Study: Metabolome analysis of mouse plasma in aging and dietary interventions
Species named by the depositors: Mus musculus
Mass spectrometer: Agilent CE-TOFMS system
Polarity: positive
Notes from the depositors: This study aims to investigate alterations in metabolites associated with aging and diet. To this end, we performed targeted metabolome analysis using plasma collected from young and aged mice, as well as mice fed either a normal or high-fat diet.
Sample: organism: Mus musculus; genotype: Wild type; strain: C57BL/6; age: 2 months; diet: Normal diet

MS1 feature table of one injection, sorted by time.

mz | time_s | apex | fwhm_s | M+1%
67.465 | 2441 | 2.3e3 | 5 | -
107.072 | 2442 | 3.2e3 | 23 | -
65.827 | 2443 | 1.2e4 | 5 | -
66.516 | 2443 | 4.8e3 | 7 | -
64.018 | 2444 | 2.8e3 | 45 | -
55.037 | 2447 | 9.9e3 | 9 | -
385.290 | 2447 | 2.7e3 | 35 | -
66.230 | 2448 | 8.1e3 | 7 | -
162.995 | 2450 | 4.3e3 | 21 | -
83.149 | 2450 | 2.5e3 | 7 | -
135.024 | 2451 | 3.4e3 | 4 | -
129.033 | 2452 | 1.1e4 | 64 | -
116.986 | 2452 | 4.3e3 | 8 | -
385.297 | 2453 | 2.4e3 | 17 | -
311.260 | 2453 | 4.3e3 | 5 | -
355.281 | 2454 | 6.3e3 | 115 | -
66.916 | 2454 | 3.2e3 | 6 | -
66.253 | 2455 | 8.0e3 | 10 | -
297.239 | 2455 | 2.6e3 | 9 | -
68.998 | 2457 | 5.5e3 | 65 | -
83.149 | 2457 | 2.6e3 | 5 | -
51.106 | 2457 | 2.3e3 | 5 | -
68.022 | 2458 | 4.0e3 | 9 | -
297.245 | 2458 | 2.5e3 | 23 | -
97.202 | 2458 | 2.4e3 | 5 | -
116.996 | 2459 | 4.6e3 | 11 | -
66.794 | 2460 | 3.7e3 | 7 | -
101.013 | 2460 | 2.9e3 | 10 | -
66.024 | 2461 | 8.7e3 | 7 | -
66.568 | 2462 | 4.8e3 | 6 | -
487.366 | 2462 | 2.9e3 | 7 | -
97.215 | 2463 | 2.3e3 | 7 | -
75.046 | 2463 | 2.3e3 | 47 | -
311.260 | 2464 | 4.4e3 | 15 | -
83.149 | 2464 | 2.5e3 | 5 | -
267.228 | 2465 | 2.5e3 | 15 | -
67.025 | 2466 | 3.2e3 | 4 | -
101.009 | 2466 | 2.8e3 | 29 | -
297.238 | 2467 | 2.5e3 | 7 | -
385.298 | 2467 | 2.3e3 | 8 | -
64.019 | 2468 | 2.4e3 | 10 | -
66.024 | 2469 | 8.6e3 | 7 | -
66.361 | 2469 | 6.3e3 | 6 | -
67.167 | 2470 | 3.4e3 | 3 | -
66.160 | 2471 | 1.3e4 | 5 | -
311.254 | 2471 | 4.6e3 | 17 | -
66.587 | 2471 | 4.6e3 | 7 | -
107.069 | 2471 | 3.4e3 | 5 | -
83.149 | 2473 | 2.5e3 | 5 | -
66.272 | 2474 | 7.4e3 | 7 | -
164.984 | 2475 | 2.3e3 | 3 | -
251.073 | 2476 | 2.8e3 | 95 | -
67.342 | 2476 | 2.6e3 | 9 | -
116.986 | 2477 | 4.4e3 | 7 | -
297.245 | 2477 | 2.7e3 | 15 | -
101.013 | 2477 | 2.6e3 | 12 | -
385.290 | 2477 | 2.6e3 | 13 | -
66.860 | 2478 | 3.5e3 | 6 | -
107.072 | 2481 | 3.4e3 | 48 | -
67.266 | 2481 | 2.8e3 | 4 | -
66.206 | 2483 | 8.8e3 | 6 | -
66.286 | 2483 | 6.8e3 | 5 | -
116.996 | 2483 | 5.2e3 | 9 | -
66.230 | 2483 | 8.0e3 | 5 | -
66.483 | 2483 | 5.3e3 | 5 | -
64.020 | 2483 | 2.7e3 | 13 | -
66.455 | 2484 | 5.5e3 | 4 | -
55.037 | 2485 | 1.0e4 | 18 | -
182.038 | 2485 | 2.7e3 | 18 | -
385.297 | 2488 | 2.3e3 | 5 | -
66.775 | 2490 | 3.8e3 | 8 | -
64.984 | 2490 | 2.6e3 | 6 | -
311.254 | 2491 | 4.3e3 | 5 | -
66.418 | 2492 | 5.5e3 | 4 | -
65.855 | 2493 | 1.1e4 | 4 | -
116.986 | 2493 | 4.2e3 | 5 | -
107.068 | 2493 | 3.7e3 | 6 | -
66.870 | 2495 | 3.3e3 | 3 | -
487.358 | 2495 | 2.8e3 | 25 | -
101.009 | 2495 | 2.5e3 | 25 | -
69.000 | 2496 | 5.1e3 | 5 | -
68.020 | 2496 | 3.9e3 | 3 | -
165.008 | 2496 | 2.6e3 | 20 | -
68.076 | 2497 | 2.6e3 | 4 | -
66.230 | 2498 | 8.1e3 | 8 | -
66.502 | 2498 | 5.1e3 | 5 | -
297.245 | 2498 | 2.5e3 | 10 | -
116.996 | 2499 | 4.9e3 | 7 | -
67.030 | 2500 | 3.0e3 | 7 | -
67.413 | 2500 | 2.4e3 | 5 | -
107.069 | 2502 | 3.7e3 | 7 | -
66.969 | 2503 | 3.1e3 | 3 | -
67.304 | 2503 | 2.6e3 | 4 | -
297.238 | 2503 | 2.5e3 | 5 | -
64.021 | 2503 | 2.8e3 | 15 | -
385.290 | 2504 | 2.4e3 | 13 | -
311.254 | 2505 | 4.7e3 | 17 | -
182.032 | 2505 | 2.8e3 | 7 | -
67.228 | 2506 | 3.0e3 | 5 | -
66.404 | 2507 | 5.9e3 | 5 | -
